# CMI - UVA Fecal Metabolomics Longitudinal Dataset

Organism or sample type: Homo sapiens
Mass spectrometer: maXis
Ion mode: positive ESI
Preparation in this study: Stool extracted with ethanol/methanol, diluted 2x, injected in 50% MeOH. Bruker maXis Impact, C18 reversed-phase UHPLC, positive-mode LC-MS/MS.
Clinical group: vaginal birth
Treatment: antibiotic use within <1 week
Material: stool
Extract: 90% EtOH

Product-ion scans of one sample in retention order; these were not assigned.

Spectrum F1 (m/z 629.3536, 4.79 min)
611.3377,37.0
453.2532,32.6
441.2512,32.2
425.2426,34.1
423.2432,43.7
337.1054,72.9
253.1479,35.5
227.1273,100.0
133.1006,48.9
107.0843,42.6

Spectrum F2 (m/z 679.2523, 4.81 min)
619.2200,15.2
366.1398,21.3
365.1353,100.0
338.1129,13.3
337.1075,68.5
263.2363,22.4
245.2257,12.8
227.1296,13.2
179.0045,9.9
149.0588,9.1

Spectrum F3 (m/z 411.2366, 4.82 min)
411.2390,100.0
409.2991,7.8
288.0688,7.1
246.9889,6.8
201.0547,8.6
180.0963,6.2
126.1007,6.5
119.0845,9.3
105.0361,6.5
83.0837,8.9

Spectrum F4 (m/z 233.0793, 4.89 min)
233.0811,100.0
227.0364,10.5
189.1309,13.4
185.0338,9.4
173.0851,15.2
172.1041,9.4
146.8566,10.5
139.0328,13.1
105.0354,16.2
91.0259,11.0

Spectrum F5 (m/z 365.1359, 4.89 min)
365.1390,100.0
327.2616,5.9
290.1853,8.4
283.1051,5.7
227.0688,6.8
217.1180,6.8
179.0297,5.5
149.0599,10.1
105.0333,10.8
94.0735,5.8

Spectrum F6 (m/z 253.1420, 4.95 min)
253.1390,100.0
217.1952,14.5
210.0693,12.6
179.1056,11.9
157.0225,13.2
153.0913,9.4
149.1334,11.0
130.0198,13.5
96.0899,13.5
95.0840,12.6

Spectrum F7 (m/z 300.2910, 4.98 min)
300.2924,100.0
282.2818,29.2
271.2784,4.6
270.2785,17.8
223.1269,4.4
200.0284,4.4
189.0436,4.4
183.0372,5.7
143.1076,5.0
81.0737,4.6

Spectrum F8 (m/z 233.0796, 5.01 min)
233.0809,100.0
221.0320,10.1
211.1207,9.1
211.0149,10.3
209.0672,7.6
150.0539,11.8
138.0296,11.3
105.0350,10.1
101.0222,23.1
81.0734,7.6

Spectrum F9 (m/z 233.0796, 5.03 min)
233.0805,100.0
211.0144,16.7
210.1398,14.9
157.0928,18.6
140.9198,15.4
136.0083,15.8
107.0443,15.4
104.0484,19.9
101.0224,28.5
98.0187,17.2

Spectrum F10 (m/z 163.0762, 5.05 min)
163.0774,100.0
147.1188,13.5
131.9278,13.9
120.0554,22.2
119.0483,70.8
105.0347,48.6
79.0577,12.5

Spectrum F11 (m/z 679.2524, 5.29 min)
367.1374,3.6
366.1420,13.7
365.1378,75.6
338.1083,26.6
337.1067,100.0

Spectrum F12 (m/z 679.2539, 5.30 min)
677.4103,4.9
366.1408,22.0
365.1375,88.1
343.1510,4.0
338.1082,17.0
337.1071,100.0
336.2235,3.7
195.0956,3.0

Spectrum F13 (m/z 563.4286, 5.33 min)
561.3218,11.1
295.2146,4.2
294.2151,10.2
293.2106,100.0
227.1319,6.8
193.0899,14.9
149.0607,39.3
109.0671,4.2
105.0340,8.9
97.1007,4.3

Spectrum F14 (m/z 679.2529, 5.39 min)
677.4092,6.4
676.9099,8.0
366.1424,21.6
365.1374,100.0
338.1096,13.4
337.2092,21.7
337.1066,53.0
319.1961,11.0
197.0184,5.0
163.0742,5.8

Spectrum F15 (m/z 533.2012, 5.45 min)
503.1382,14.0
363.1323,6.9
362.1282,100.0
301.1099,19.7
215.0267,6.9
197.0126,8.7
179.0029,10.1
163.0761,33.4
160.9905,10.6
105.0331,48.9

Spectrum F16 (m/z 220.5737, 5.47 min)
218.0725,9.2
215.0228,19.4
209.0689,8.9
197.0138,33.3
179.0020,20.3
163.0778,19.4
160.9903,13.1
107.0399,6.6
106.0355,11.2
105.0329,100.0

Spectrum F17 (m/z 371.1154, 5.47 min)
341.0364,4.1
164.0770,7.1
163.0762,64.3
106.0362,5.7
105.0332,100.0

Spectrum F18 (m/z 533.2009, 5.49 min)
503.1409,12.1
363.1308,10.1
362.1279,100.0
301.1096,20.5
215.0238,5.2
197.0139,7.2
179.0023,8.0
163.0762,33.8
160.9907,8.4
105.0334,35.4

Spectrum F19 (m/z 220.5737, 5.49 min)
215.0227,13.7
212.9905,6.1
203.1181,5.5
197.0137,20.4
179.0050,11.5
163.0774,12.4
160.9905,15.5
106.0352,5.2
105.0334,100.0
81.0327,6.6

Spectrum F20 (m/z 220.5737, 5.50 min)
218.0686,5.0
216.0270,4.9
215.0258,13.5
197.0107,19.3
179.0030,15.3
164.0816,5.0
163.0732,9.9
160.9895,4.7
106.0368,7.2
105.0332,100.0

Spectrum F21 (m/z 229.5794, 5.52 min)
215.0251,47.1
209.0603,27.8
197.0131,26.2
179.0008,45.3
168.9860,9.9
160.9912,30.3
105.0331,100.0
105.0106,10.5
85.1014,10.1
84.9600,17.3

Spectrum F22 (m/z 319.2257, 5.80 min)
303.1780,54.5
265.2585,48.5
246.1876,54.5
225.1000,65.1
151.0979,95.5
150.0649,65.1
135.1158,63.6
133.0869,65.1
105.0350,50.0
89.0587,100.0

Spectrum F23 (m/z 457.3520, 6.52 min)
457.3500,100.0
355.2831,5.0
333.1847,4.7
315.1033,5.4
231.1077,4.7
216.0247,5.3
197.0640,5.8
177.1705,4.7
133.0865,9.1
83.0812,7.2

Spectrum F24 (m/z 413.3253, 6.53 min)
413.3260,100.0
411.3621,9.9
397.3143,7.9
395.3139,8.5
377.3347,10.2
299.2812,7.9
219.8808,7.3
186.9881,9.3
102.0558,8.5
87.0444,6.5

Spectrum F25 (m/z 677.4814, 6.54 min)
677.4813,100.0
675.4058,7.2
493.3636,5.4
429.2580,4.7
366.7916,4.6
366.1349,5.2
365.1381,23.2
337.1052,8.7
229.1581,5.0
219.0955,4.5

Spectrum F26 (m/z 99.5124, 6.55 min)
98.0060,45.2
97.0466,6.1
97.0098,100.0
96.0091,27.7
93.0032,3.5
89.0000,15.9
88.0048,71.0
87.0037,34.1
79.0174,5.4
78.9988,18.2

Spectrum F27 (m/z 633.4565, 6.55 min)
633.4539,100.0
631.4189,9.5
630.2397,10.8
372.3157,5.3
333.1649,5.8
312.2150,7.4
275.2060,6.0
250.2043,6.1
149.1013,5.4
91.0623,7.9

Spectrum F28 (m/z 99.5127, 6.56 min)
98.0006,19.3
97.0097,72.1
89.0068,12.5
88.0042,100.0
84.9913,17.7
83.0479,9.5
80.0682,8.9

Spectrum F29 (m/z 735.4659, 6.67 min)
735.4637,100.0
733.4407,33.2
732.4333,16.6
419.3632,15.5
365.1418,15.2
253.1075,14.4
250.1774,16.8
237.0445,14.4
227.1304,39.8
184.0725,44.8

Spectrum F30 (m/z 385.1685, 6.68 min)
383.3127,100.0
203.0157,33.3
199.0053,36.7
191.0032,35.2
189.0048,26.9
184.9868,29.2
170.9822,24.6
140.9854,43.2
123.0424,45.1
118.9768,28.0

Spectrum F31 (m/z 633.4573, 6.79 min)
633.4568,100.0
631.4256,11.0
631.3588,5.8
594.3863,5.2
585.4336,4.7
337.1088,6.9
323.2248,4.7
316.8736,4.7
308.2680,4.9
283.2273,4.7

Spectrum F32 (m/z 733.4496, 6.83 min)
733.4539,84.3
731.4775,16.8
545.3496,21.9
531.3619,8.7
237.1485,9.5
235.1374,8.9
190.1186,9.7
184.0751,100.0
176.7863,10.3
86.0985,8.7

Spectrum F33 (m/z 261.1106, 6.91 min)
261.1145,100.0
254.9116,7.9
237.0838,13.8
176.9844,12.1
153.0707,17.5
123.0821,9.0
120.0802,10.1
119.9573,7.9
117.9606,11.0
110.1046,9.6

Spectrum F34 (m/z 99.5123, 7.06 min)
98.0035,23.1
97.0303,5.0
97.0099,100.0
96.0123,8.3
89.9992,6.2
88.0045,75.9
83.9987,7.3
81.0589,5.2
78.9973,20.8

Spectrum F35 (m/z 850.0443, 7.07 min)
847.4799,9.6
808.9964,11.9
808.0035,100.0
302.0707,9.8
299.9337,9.1
265.2436,9.3
246.9206,9.5
245.9426,9.6
236.9591,12.3
228.9099,19.1

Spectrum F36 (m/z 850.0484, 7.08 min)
850.0504,9.7
847.5240,8.4
808.9929,21.1
807.9983,100.0
675.9734,10.1
245.9388,10.2
229.9152,13.4
228.9060,8.4
191.1463,8.2
153.0396,8.6

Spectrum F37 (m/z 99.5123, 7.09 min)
98.0073,35.3
97.0096,100.0
92.9486,5.8
89.0004,8.2
88.9049,5.5
88.0043,39.6
78.9986,4.6

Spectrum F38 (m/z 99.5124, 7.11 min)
98.0079,4.1
97.0092,100.0
96.0090,6.5
93.0020,6.5
89.0030,22.3
88.0042,60.8
83.9957,7.2
78.9986,11.4

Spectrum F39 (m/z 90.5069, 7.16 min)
88.9976,18.2
88.0031,100.0
78.9964,15.1

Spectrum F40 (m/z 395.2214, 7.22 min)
369.1944,33.6
367.1979,100.0
351.1838,38.9
349.1907,65.8
331.1765,55.2
313.1691,32.7
174.9917,44.8
143.0001,33.9
131.0014,26.6
116.9828,29.2

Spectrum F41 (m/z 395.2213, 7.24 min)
367.1990,69.5
349.1905,100.0
333.1823,30.1
331.1807,56.4
184.9846,32.5
174.9893,34.2
143.0005,32.5
132.1038,95.1
131.0012,40.4
86.0956,77.6

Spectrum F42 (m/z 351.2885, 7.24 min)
351.2914,100.0
349.2739,13.4
331.3183,14.1
254.0113,11.3
190.0994,12.8
177.1383,12.3
174.9893,14.9
173.0142,10.7
142.9970,12.0
117.0715,11.0

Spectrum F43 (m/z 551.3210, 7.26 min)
551.3217,100.0
548.8484,11.3
449.2530,16.0
371.1035,40.7
355.0698,32.3
283.0331,13.7
266.9984,14.6
225.0460,35.3
223.0622,12.5
115.9643,11.7

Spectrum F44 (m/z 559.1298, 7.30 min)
559.1353,100.0
445.0452,13.8
376.1178,11.7
373.0996,20.0
297.1621,12.4
229.0017,14.3
228.0249,13.3
227.0181,13.1
226.0454,11.4
95.0867,28.8

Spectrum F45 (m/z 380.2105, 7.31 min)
357.1925,38.6
339.1839,79.2
337.1660,58.0
199.0320,47.9
190.9998,43.7
189.0058,100.0
185.0146,51.6
170.9958,37.5
142.9995,74.4
131.0010,73.2

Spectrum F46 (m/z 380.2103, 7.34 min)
359.1888,48.2
357.1941,75.1
339.1862,98.4
203.0216,42.8
199.0254,51.4
189.0074,100.0
187.0064,38.3
170.9977,57.2
143.0015,52.5
131.0005,69.0

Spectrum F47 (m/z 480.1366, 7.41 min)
478.3612,67.3
477.3387,68.2
226.8813,66.3
208.8623,69.1
189.1170,100.0
181.9847,70.9
177.0215,94.5
135.1181,61.8
97.1039,69.1
93.0694,62.7

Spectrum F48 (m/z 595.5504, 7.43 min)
595.5506,100.0
593.5077,8.3
577.5692,7.1
568.3029,7.6
319.0656,10.0
169.1042,6.8
153.1443,8.0
131.0866,10.5
117.0753,14.4
77.0047,8.6

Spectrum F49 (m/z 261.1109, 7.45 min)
261.1108,100.0
243.8839,14.4
237.9133,18.5
233.9039,23.0
228.8622,20.7
179.0453,23.9
176.0061,20.3
165.1693,15.3
156.9934,20.7
141.0023,16.7

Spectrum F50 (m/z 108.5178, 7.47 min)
107.0138,19.2
106.0875,7.3
106.0178,53.4
104.0401,19.2
100.0137,27.5
98.0113,46.1
97.0100,100.0
95.8739,7.8
88.0041,20.7
85.0078,21.8

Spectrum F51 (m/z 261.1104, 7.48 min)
261.1076,100.0
256.9103,13.5
239.8879,15.4
218.9189,13.2
206.0328,12.8
196.8726,17.9
175.0274,12.5
120.0808,15.7
114.9624,13.5
96.9371,13.5

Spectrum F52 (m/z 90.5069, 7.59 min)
88.0045,100.0
84.9941,25.3
84.9440,33.6
78.9982,61.6

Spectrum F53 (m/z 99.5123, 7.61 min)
98.0085,58.5
97.0102,100.0
94.0024,7.8
92.9464,5.0
91.0019,10.9
89.0036,16.3
88.0041,55.2
78.9994,10.7
75.9333,5.0

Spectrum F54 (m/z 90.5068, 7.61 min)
89.0009,8.0
88.0044,100.0
87.0087,12.8
78.9975,22.0

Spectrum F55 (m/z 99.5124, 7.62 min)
98.0046,9.8
97.0098,100.0
90.0261,5.2
88.0043,94.5
87.9414,4.1
83.9943,5.5
79.9984,4.3
79.0019,5.9

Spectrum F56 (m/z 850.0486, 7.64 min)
808.9973,25.3
808.0038,100.0
675.9760,21.0
319.9378,11.6
257.9412,9.7
245.9389,15.5
236.2445,8.7
228.9160,9.2
227.9268,10.0
203.0272,9.2

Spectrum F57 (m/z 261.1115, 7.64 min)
261.1119,100.0
256.8901,13.0
255.9021,12.6
243.8860,18.5
219.8766,13.4
203.0016,13.4
196.9942,14.7
194.0078,12.6
158.9745,14.7
116.9692,11.8

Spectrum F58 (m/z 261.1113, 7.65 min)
261.1118,100.0
240.9564,11.8
233.9043,12.9
232.8600,13.9
228.8926,10.0
219.0907,10.0
189.0018,11.1
172.8611,10.7
165.0924,13.9
118.9626,11.4

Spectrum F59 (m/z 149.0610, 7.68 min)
149.0601,100.0
127.9752,7.7
126.9777,9.4
118.9700,21.9
116.9704,38.6
115.9605,6.5
98.9613,12.2

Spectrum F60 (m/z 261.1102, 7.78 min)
256.8863,67.1
251.9017,68.4
244.8764,57.9
233.8955,100.0
228.9022,86.9
215.8875,96.1
204.8616,56.6
202.8694,60.5
148.9622,65.8
116.9735,96.1
